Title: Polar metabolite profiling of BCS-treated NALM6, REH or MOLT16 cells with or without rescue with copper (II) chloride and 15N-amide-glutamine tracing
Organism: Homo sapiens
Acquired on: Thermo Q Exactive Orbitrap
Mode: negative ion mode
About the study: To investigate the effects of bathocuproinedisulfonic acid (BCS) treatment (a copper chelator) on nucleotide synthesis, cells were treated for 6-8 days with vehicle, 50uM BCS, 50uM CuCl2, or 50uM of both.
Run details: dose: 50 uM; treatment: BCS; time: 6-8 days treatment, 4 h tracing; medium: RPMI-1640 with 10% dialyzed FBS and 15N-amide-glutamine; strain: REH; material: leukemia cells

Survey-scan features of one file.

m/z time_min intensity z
557.057 10.46 4.5e5 1
338.074 10.46 3.1e5 -
421.040 10.46 2.9e5 -
439.035 10.46 2.6e5 -
126.021 10.46 2.6e5 -
189.053 10.46 2.4e5 -
439.050 10.46 2.4e5 -
574.091 10.46 2.1e5 -
262.057 10.46 2.0e5 -
278.060 10.46 1.6e5 -
633.026 10.46 1.5e5 -
201.983 10.46 1.5e5 -
422.990 10.48 2.5e5 1
518.977 10.48 2.0e5 -
631.010 10.48 1.5e5 -
184.026 10.49 1.1e6 -
440.999 10.49 9.9e5 1
421.025 10.49 6.5e5 -
189.022 10.49 6.2e5 -
233.012 10.49 5.2e5 -
205.000 10.49 2.1e5 -
157.016 10.49 2.1e5 -
162.042 10.49 2.0e5 -
122.026 10.49 1.8e5 -
131.017 10.49 1.6e5 -
454.066 10.51 2.6e5 -
228.997 10.51 1.2e6 1
313.058 10.51 6.5e5 -
119.000 10.51 5.8e5 -
409.092 10.51 4.7e5 -
140.037 10.51 3.7e5 -
438.983 10.51 3.3e5 -
166.016 10.51 3.2e5 -
555.063 10.51 2.6e5 -
96.960 10.51 2.3e5 -
202.037 10.51 2.1e5 -
325.079 10.51 1.9e5 -
228.029 10.51 1.4e5 -
442.066 10.53 2.4e5 -
522.078 10.53 2.3e5 -
